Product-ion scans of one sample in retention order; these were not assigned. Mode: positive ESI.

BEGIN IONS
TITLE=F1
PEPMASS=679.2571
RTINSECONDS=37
201.0554 8
208.1122 10
337.1055 38
338.1024 12
365.1356 100
366.1394 48
391.9105 7
432.9910 8
457.8377 7
536.6031 8
END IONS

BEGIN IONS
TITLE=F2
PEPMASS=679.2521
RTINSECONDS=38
163.0823 6
171.0589 5
220.0195 5
337.1043 70
338.1090 12
354.3643 6
365.1363 100
366.1372 25
367.1506 9
560.0105 6
END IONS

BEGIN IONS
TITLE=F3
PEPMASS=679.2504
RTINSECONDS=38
258.9483 5
328.0035 5
330.9950 5
337.1033 31
337.1584 7
338.1063 16
365.1357 100
366.1425 18
568.0262 9
568.9495 6
END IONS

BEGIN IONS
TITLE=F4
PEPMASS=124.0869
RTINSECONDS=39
79.0577 5
105.0723 5
106.0763 17
112.0134 6
119.0172 6
120.9803 5
124.0850 100
END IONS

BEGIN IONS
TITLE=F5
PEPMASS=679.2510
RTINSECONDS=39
288.9727 9
337.0976 36
338.1100 22
360.9767 6
365.1371 100
366.1352 17
407.0741 7
452.0694 6
545.7109 12
565.4582 8
END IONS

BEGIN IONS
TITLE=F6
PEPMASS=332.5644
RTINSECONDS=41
105.0320 6
123.0549 10
136.0609 7
149.0598 100
150.0419 3
150.0625 13
END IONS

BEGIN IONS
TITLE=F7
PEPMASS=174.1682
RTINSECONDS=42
79.0405 9
88.9509 9
131.0320 13
132.0026 9
140.0292 9
150.0125 47
152.0552 12
156.1401 100
157.1424 28
174.1714 28
END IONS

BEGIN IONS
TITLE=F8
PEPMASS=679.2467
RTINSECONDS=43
145.0439 5
150.0587 4
163.0839 4
337.1044 65
338.1133 13
365.1349 100
366.1408 31
367.1400 7
394.4503 6
482.2214 5
END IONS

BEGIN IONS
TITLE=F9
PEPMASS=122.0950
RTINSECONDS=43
93.0631 3
105.0689 100
106.0694 3
115.9605 3
117.9869 3
122.0970 34
END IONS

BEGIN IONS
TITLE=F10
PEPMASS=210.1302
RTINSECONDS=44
113.0600 33
149.0614 100
152.1126 26
156.0648 23
168.0703 48
181.0422 28
186.0127 26
191.0332 24
191.1427 31
210.1319 48
END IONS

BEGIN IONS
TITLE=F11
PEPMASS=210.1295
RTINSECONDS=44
105.0272 16
149.0613 98
150.0586 23
160.0208 15
166.0856 17
173.0493 17
191.9340 20
194.1114 15
195.9218 16
210.1305 100
END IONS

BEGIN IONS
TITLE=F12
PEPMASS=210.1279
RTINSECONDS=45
99.0803 47
105.0308 97
106.0415 38
121.1597 63
123.0752 41
141.9776 47
148.8783 50
149.0615 100
192.0927 47
210.1268 97
END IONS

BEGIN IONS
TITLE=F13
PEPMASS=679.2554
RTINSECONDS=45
149.0576 6
175.0357 5
337.1046 39
338.1081 14
362.0426 7
365.0981 8
365.1357 100
366.1360 24
367.1392 7
501.9608 7
END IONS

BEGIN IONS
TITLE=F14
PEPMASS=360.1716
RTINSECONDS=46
105.0323 19
106.0377 7
134.0405 6
149.0598 15
163.0759 100
164.0707 9
165.0811 9
173.1240 7
186.1251 7
200.9978 10
END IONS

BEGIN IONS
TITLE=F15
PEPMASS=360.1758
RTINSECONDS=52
83.0904 12
86.0919 7
105.0345 13
120.9901 8
132.0951 8
163.0753 100
164.0793 19
215.9873 7
343.8853 9
358.0060 10
END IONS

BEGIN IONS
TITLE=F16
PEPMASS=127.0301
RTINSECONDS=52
81.0333 54
84.9597 100
102.9673 38
103.9756 18
108.0451 15
END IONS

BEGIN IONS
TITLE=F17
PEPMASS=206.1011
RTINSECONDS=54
116.0623 7
118.0666 16
142.0655 7
144.0836 25
146.0595 66
159.0935 22
188.0696 100
189.0716 10
195.0480 7
197.0231 11
END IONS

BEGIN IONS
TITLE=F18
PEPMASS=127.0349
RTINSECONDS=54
84.0302 4
84.9592 17
102.9699 6
104.9101 5
108.0434 7
127.0377 100
END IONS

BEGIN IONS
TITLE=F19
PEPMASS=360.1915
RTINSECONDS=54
105.0326 10
148.0579 9
163.0764 100
205.0055 7
214.1057 8
231.1348 9
300.0867 7
322.9058 7
332.1524 11
338.9156 8
END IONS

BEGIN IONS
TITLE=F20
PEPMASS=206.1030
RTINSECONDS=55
105.0354 8
132.0804 7
133.0881 4
141.0901 4
143.0710 4
144.0814 19
146.0592 44
159.0941 6
188.0711 100
189.0735 7
END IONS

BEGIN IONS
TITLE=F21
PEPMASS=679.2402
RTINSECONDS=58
273.0359 8
337.1058 39
338.1058 7
365.1356 100
366.1363 11
367.1319 8
381.4630 6
392.8787 7
415.9815 9
677.2999 7
END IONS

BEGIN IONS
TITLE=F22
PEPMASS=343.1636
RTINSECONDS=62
87.0425 8
105.0334 28
106.0381 9
163.0756 100
164.0809 21
215.0295 8
231.0160 8
240.1100 11
247.0586 8
259.1252 8
END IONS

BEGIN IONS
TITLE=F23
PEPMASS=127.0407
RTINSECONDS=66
81.0334 11
84.9443 6
84.9600 32
86.9525 5
109.0605 6
111.0280 4
127.0398 100
END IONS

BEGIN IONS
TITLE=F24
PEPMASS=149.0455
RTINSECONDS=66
77.0344 14
84.0435 14
104.0200 16
104.8894 15
105.0337 100
106.0338 16
117.0519 14
END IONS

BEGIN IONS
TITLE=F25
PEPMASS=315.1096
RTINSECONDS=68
105.0353 12
149.0597 100
150.0604 13
END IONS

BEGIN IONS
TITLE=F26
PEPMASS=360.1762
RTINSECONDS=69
105.0350 22
149.0592 9
163.0755 100
164.0903 8
165.0826 8
230.0735 8
258.0656 10
275.0402 8
291.0378 7
329.8682 8
END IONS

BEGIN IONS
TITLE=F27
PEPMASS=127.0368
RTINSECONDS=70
83.0138 4
84.9622 38
108.0428 7
109.0381 5
110.0370 8
110.0619 6
127.0384 100
END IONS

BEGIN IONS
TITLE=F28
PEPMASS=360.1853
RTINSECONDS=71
105.0162 12
105.0357 23
163.0765 100
177.0131 9
207.9949 8
278.8734 8
292.9544 10
310.0277 11
338.2103 9
346.9348 14
END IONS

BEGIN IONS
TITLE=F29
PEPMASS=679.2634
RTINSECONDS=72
317.9798 6
334.0948 7
337.1023 51
338.1142 19
365.1392 100
366.1365 31
507.8725 9
554.5482 7
579.9191 6
622.0461 13
END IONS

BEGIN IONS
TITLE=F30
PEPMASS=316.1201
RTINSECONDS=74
105.0320 11
149.0595 100
150.0632 10
END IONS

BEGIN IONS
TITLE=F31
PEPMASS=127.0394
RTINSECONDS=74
84.9593 9
102.9727 4
110.0593 5
116.9724 3
120.9791 5
127.0392 100
END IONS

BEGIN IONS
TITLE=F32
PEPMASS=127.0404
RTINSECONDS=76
84.9615 45
97.9840 6
100.0482 6
102.9705 7
104.0209 8
110.0432 5
110.0619 6
115.9807 10
127.0387 100
END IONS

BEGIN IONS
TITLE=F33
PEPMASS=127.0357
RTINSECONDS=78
81.0315 54
84.9592 100
99.0432 40
108.0404 98
109.0322 61
124.0574 44
END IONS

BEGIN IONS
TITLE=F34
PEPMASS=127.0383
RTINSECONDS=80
80.0512 3
84.9592 17
85.0688 2
102.9706 11
110.0611 3
127.0391 100
END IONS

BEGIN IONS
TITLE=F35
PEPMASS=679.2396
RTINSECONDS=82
278.3022 5
316.0822 5
317.9052 4
337.1077 27
338.1136 7
365.1356 100
366.1371 27
396.0036 11
435.2823 4
573.9491 5
END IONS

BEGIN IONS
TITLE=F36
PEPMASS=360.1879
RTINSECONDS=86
101.0518 8
105.0334 19
143.1194 8
163.0759 100
164.0831 18
195.0405 10
234.9497 11
260.0237 13
274.1102 8
292.1294 8
END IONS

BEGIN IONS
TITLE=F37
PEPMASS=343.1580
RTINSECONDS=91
105.0322 43
162.0536 4
163.0755 100
164.0803 16
192.0344 6
215.0189 4
263.2657 6
268.8899 5
325.2108 4
341.1269 4
END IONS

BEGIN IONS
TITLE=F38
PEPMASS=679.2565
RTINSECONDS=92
243.1045 7
337.1039 38
338.1066 13
346.8968 5
365.1364 100
366.1342 11
369.0165 5
475.0473 5
532.9794 6
572.6218 5
END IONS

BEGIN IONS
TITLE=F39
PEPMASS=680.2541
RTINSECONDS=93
163.0740 6
243.0889 6
337.1100 46
340.0064 6
365.1353 100
366.1407 39
367.1293 6
389.9907 6
485.0978 6
622.0456 7
END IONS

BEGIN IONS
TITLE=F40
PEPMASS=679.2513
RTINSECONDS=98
337.1056 100
338.1078 18
338.3012 8
341.9461 9
359.0594 12
365.1345 92
366.1352 22
369.9698 10
534.9258 8
548.1908 11
END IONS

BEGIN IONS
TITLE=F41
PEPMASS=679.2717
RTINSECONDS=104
244.0944 11
337.0703 8
337.1027 63
338.1026 20
365.0930 11
365.1371 100
366.1409 39
367.1437 8
408.9588 10
583.4623 8
END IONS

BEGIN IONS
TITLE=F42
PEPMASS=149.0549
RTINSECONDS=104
77.0416 13
93.0670 7
100.9328 10
105.0342 100
106.0396 5
122.0203 8
130.0060 4
132.0100 7
END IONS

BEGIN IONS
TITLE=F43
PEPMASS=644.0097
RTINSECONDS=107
149.0596 21
282.0924 9
315.9231 9
330.1547 7
373.9930 14
445.0002 8
497.2845 9
622.0267 8
640.9958 22
644.0142 100
END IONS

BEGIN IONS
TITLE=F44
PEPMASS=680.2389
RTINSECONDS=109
219.0120 7
249.9504 6
297.9928 9
337.1060 44
338.1083 19
348.0616 5
365.1351 100
366.1373 42
367.1367 6
508.1242 6
END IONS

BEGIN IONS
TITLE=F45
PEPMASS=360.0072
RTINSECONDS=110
105.0307 14
163.0488 9
163.0764 100
164.0771 18
171.9875 8
209.0211 10
218.0923 7
299.2659 7
321.2018 8
351.8820 8
END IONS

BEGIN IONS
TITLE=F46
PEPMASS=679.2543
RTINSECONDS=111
275.0643 7
337.1059 67
338.0594 6
338.1079 6
365.1373 100
366.1395 20
413.3958 6
434.2156 6
562.4384 6
620.5150 6
END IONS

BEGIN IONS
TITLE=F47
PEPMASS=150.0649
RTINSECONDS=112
102.9712 13
105.0321 100
106.0366 16
109.0271 7
122.0209 13
127.0180 14
131.9268 12
132.0052 12
END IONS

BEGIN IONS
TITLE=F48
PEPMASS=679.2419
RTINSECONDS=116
337.0432 7
337.1051 86
338.1050 14
340.9698 7
343.1232 7
365.0905 13
365.1378 100
366.0067 7
366.1395 30
622.0222 10
END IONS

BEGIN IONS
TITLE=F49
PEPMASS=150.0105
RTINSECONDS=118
95.0476 11
105.0328 100
106.0394 8
115.9584 9
131.9971 8
END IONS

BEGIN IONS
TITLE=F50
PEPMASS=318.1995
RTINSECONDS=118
106.0390 12
127.0523 10
149.0602 100
150.0630 17
151.0649 26
152.1026 8
188.1146 12
191.0293 10
226.0984 9
285.0688 13
END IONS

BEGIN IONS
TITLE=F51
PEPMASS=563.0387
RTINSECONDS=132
156.0113 6
293.0123 100
294.0068 15
312.0305 8
344.9964 8
363.0074 13
384.9492 6
451.6876 7
514.9841 7
519.4990 7
END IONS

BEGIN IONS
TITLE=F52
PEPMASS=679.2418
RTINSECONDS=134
320.3160 5
337.1051 56
338.1089 11
339.1426 5
356.2937 5
365.1359 100
366.1309 14
513.8903 6
577.5151 6
633.5158 6
END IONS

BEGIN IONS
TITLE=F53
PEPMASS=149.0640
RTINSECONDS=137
77.0372 12
105.0347 100
106.0375 10
131.0685 11
END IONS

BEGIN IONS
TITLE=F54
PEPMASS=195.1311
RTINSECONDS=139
124.0728 8
125.0826 34
126.0895 16
132.0779 17
133.0901 20
135.0429 10
147.0945 18
149.1028 8
193.0963 24
195.1315 100
END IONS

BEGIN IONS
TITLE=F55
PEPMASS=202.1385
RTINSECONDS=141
125.0785 15
126.0902 27
140.0993 23
180.1082 14
187.0932 11
194.1301 11
195.0569 17
195.0995 15
195.1139 18
202.1400 100
END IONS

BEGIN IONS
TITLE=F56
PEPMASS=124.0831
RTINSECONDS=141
123.0568 8
124.0394 29
124.0856 100
END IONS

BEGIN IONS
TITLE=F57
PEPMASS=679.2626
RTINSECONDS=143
205.0942 5
321.9004 4
337.1045 60
338.1140 13
365.0954 9
365.1346 100
366.1402 24
398.4709 5
473.5794 7
526.5777 6
END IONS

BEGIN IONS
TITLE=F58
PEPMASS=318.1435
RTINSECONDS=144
121.0567 9
149.0609 100
150.0632 50
228.1231 9
255.1676 8
266.0609 8
272.1579 12
300.1285 14
311.1471 8
318.1455 14
END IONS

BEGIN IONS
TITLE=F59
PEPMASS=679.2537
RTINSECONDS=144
107.9948 7
141.0031 6
256.9609 6
337.1055 47
338.1119 6
365.0802 15
365.1335 100
365.1962 6
366.1376 21
592.9056 6
END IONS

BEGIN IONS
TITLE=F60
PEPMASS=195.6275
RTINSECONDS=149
105.0307 19
110.0617 45
124.0762 67
125.0832 100
126.0892 70
130.0676 18
166.0855 21
187.1232 24
193.0985 36
194.1062 59
END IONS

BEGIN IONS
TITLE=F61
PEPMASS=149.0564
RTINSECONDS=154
95.0503 2
103.9973 2
105.0030 3
105.0324 26
106.0430 2
132.0043 4
134.9320 2
143.0059 3
147.0418 3
149.0601 100
END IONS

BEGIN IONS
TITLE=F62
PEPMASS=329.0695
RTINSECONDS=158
85.0297 5
100.9994 5
105.0322 7
149.0592 100
208.1247 7
209.7662 8
229.0362 10
245.0737 5
327.1482 8
329.0701 15
END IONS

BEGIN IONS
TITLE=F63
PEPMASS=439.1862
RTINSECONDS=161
118.9762 9
201.0523 13
215.0265 8
221.0932 12
229.0881 10
256.0638 14
291.0736 18
380.1433 9
422.1537 12
439.1920 100
END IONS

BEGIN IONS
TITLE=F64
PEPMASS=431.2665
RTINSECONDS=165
180.1027 20
195.1159 16
221.1351 9
247.1524 8
291.1450 9
307.1892 41
308.1985 9
405.9749 8
407.0683 10
431.2666 100
END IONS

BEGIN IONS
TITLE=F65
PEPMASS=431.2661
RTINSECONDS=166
167.1011 3
190.0284 3
193.0933 5
195.1093 5
239.1516 4
247.1433 5
307.1895 28
308.1848 4
316.1491 3
431.2641 100
END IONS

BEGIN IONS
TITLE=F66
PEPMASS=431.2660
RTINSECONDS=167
195.1106 6
204.1622 8
221.1269 7
247.1407 6
248.1479 6
250.1404 5
306.1774 6
307.1877 42
308.1885 13
431.2661 100
END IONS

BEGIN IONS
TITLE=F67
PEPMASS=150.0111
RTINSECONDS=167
87.0053 18
89.0586 14
99.0046 14
103.9797 17
105.0341 100
106.0296 15
107.0368 11
115.9810 12
122.0199 30
138.0425 16
END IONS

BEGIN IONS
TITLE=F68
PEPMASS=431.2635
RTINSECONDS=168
149.0602 13
195.1118 14
221.1299 13
236.1277 13
250.1493 18
253.1493 13
262.1939 15
307.1910 58
373.0997 13
431.2686 100
END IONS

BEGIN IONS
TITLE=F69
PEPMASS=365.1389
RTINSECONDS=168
103.0442 4
133.0966 3
178.9746 3
191.0653 3
207.1032 4
260.0411 3
263.0652 3
335.1378 3
355.7097 3
365.1356 100
END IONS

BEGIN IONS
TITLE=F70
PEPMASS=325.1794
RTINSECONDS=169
124.0706 100
164.0714 91
167.0894 29
182.0818 41
207.0254 26
214.1703 29
230.0785 26
264.0874 24
298.9208 25
307.1738 48
END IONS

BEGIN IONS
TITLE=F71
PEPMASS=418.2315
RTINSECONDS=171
180.1001 8
193.0930 15
215.1179 8
254.1656 10
263.0499 8
293.1478 22
294.1561 73
295.1610 8
346.1659 7
418.2363 100
END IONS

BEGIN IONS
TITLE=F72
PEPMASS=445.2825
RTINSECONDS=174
126.0895 4
166.0875 5
180.1027 5
195.1128 4
221.1271 7
276.2054 7
320.1957 5
321.2044 19
322.2024 4
445.2799 100
END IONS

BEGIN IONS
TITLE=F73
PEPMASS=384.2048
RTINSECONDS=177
180.0682 10
184.0907 20
225.1327 10
231.1606 13
237.9608 11
260.1268 100
261.1355 14
337.1029 11
357.1005 16
384.2001 48
END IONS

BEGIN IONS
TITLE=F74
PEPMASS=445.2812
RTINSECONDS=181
149.1054 6
168.1028 5
180.1043 16
221.1305 23
222.1350 6
276.2067 10
320.1968 16
321.2041 31
322.2169 7
445.2799 100
END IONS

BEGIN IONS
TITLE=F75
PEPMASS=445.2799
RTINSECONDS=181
136.1149 8
140.8556 9
180.0998 15
207.1147 10
221.1279 29
249.1605 9
320.2019 9
321.2057 34
322.2166 8
445.2837 100
END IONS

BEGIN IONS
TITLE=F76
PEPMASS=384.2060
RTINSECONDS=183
125.0546 12
140.0689 11
187.1060 13
217.0997 13
259.1263 24
260.1273 92
260.1649 11
261.1334 29
382.2357 13
384.2066 100
END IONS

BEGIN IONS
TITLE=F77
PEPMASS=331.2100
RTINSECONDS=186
114.0423 3
115.0756 3
149.0589 100
150.0621 12
212.0096 2
263.0855 2
299.9076 3
329.1471 3
329.1941 4
331.2092 36
END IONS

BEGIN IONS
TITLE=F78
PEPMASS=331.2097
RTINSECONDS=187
105.0319 3
149.0598 100
150.0617 6
186.0943 2
254.0762 2
329.1866 5
331.2089 69
END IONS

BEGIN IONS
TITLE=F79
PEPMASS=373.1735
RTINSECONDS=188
149.0608 9
204.0697 11
229.0917 10
233.0439 9
295.9424 9
301.9710 10
338.9935 9
358.0012 9
371.1573 12
373.1707 100
END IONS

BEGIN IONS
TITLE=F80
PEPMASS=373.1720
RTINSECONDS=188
102.0929 7
123.0789 6
149.0569 7
163.1087 6
204.0679 12
230.9238 6
274.9928 7
290.0603 7
310.1114 8
373.1765 100
END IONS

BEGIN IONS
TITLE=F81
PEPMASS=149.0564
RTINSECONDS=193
105.0334 100
106.0388 8
110.0116 12
118.0226 15
120.0834 8
127.0457 12
130.0475 10
131.9814 10
139.9951 14
140.0284 8
END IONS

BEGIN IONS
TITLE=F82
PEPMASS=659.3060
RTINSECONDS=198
108.0921 10
217.0731 12
219.0683 8
296.1049 7
341.1488 100
342.1474 20
343.1506 11
375.1206 7
476.4995 8
523.6986 7
END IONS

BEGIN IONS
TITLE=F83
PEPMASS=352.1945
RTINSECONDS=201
124.0776 14
125.0818 3
136.0765 21
164.0711 71
165.0719 5
182.0809 100
183.0840 23
226.0513 9
307.1144 3
350.6876 3
END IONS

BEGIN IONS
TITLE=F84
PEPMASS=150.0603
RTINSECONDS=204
84.0206 33
95.0066 28
95.0508 12
96.0519 17
105.0350 100
115.0217 21
118.9852 20
139.0354 19
146.0402 20
150.0633 65
END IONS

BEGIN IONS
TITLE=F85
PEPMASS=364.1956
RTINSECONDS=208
148.0761 3
150.0563 21
164.0714 10
166.0863 10
192.0649 4
238.1066 100
239.1103 18
271.1474 3
289.1550 3
291.1641 6
END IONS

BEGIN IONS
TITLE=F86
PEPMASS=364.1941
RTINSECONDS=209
150.0560 33
164.0727 10
166.0876 10
178.0867 3
192.0695 9
193.0670 3
229.1333 3
231.1439 4
238.1082 100
239.1116 17
END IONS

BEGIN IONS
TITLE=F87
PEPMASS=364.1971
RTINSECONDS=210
150.0551 18
154.0869 3
164.0696 11
178.0778 4
192.0667 4
210.0780 7
238.0675 4
238.1083 100
239.1137 11
333.1796 4
END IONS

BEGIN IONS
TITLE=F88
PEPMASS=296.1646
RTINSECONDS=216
110.0617 20
124.0748 100
125.0829 43
164.0679 42
196.1008 16
211.1226 43
224.1303 16
225.1297 13
284.1413 16
296.1619 63
END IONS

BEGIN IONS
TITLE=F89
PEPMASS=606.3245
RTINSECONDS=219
168.0945 20
315.1300 20
317.1507 100
318.1562 47
337.1045 29
343.1691 16
357.1757 18
358.1757 44
482.2296 16
606.3249 99
END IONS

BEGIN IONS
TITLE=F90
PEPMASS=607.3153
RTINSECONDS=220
301.1537 11
302.1612 10
315.1341 17
317.1496 100
318.1535 21
358.1778 32
359.1724 9
482.2188 18
591.3247 9
607.3164 38
END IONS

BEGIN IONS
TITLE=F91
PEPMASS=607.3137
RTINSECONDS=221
301.1566 8
315.1389 9
317.1496 100
318.1507 18
358.1757 10
359.1846 4
426.2438 3
482.2278 8
483.2241 3
607.3165 28
END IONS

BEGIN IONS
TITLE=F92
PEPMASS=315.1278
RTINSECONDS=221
105.0327 11
149.0597 100
150.0644 15
END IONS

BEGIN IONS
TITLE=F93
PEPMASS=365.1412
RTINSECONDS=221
94.0666 5
98.0218 3
157.1267 3
238.1104 25
243.1471 4
301.1623 5
307.1329 4
324.1415 11
363.1860 5
365.1361 100
END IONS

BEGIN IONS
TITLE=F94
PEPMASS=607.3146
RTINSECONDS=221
301.1534 10
302.1637 4
315.1327 11
317.1501 100
318.1507 28
358.1724 8
359.1612 5
482.2339 9
605.2919 6
607.3088 35
END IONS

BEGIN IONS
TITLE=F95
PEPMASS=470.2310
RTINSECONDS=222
149.0572 11
166.0473 13
180.1025 11
285.1508 17
337.1011 15
344.1820 13
345.1436 100
346.1566 28
399.1340 17
470.2320 35
END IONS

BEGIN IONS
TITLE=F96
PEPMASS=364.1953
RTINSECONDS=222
238.1125 23
255.1331 24
257.1323 100
287.1403 27
288.1431 28
299.1398 93
304.1399 26
317.1516 20
345.1360 25
345.1796 33
END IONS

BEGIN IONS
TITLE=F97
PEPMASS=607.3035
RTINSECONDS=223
257.1234 5
302.1589 6
315.1368 10
317.1482 100
318.1542 14
358.1757 6
359.1800 4
464.2229 4
482.2234 6
592.3102 4
END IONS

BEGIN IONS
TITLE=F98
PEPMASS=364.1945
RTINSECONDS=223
214.1230 27
215.1156 33
229.1335 64
257.1300 87
299.0938 33
299.1399 100
300.1424 37
317.1448 45
337.7041 29
345.1906 47
END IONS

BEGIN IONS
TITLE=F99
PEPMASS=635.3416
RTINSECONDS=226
299.1422 24
358.1496 22
387.1320 22
387.1916 100
464.2253 24
465.2305 25
511.2679 24
590.3024 21
591.2992 20
635.3392 35
END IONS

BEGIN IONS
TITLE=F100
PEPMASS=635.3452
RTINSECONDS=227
299.1390 37
358.1533 32
387.1911 100
464.2181 35
465.2296 21
466.2299 42
510.2600 23
511.2661 26
589.2988 51
635.3510 93
END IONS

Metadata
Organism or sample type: Homo sapiens
Mass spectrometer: impact
Study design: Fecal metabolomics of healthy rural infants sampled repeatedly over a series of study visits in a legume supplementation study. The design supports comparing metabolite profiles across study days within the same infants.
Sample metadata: clinical group: healthy; time: day 24; material: feces; method: C18 reverse phase, ESI positive, Maxis Impact HD; extract: ethanol-water (9:1)
Dataset: Malawi Legume Study
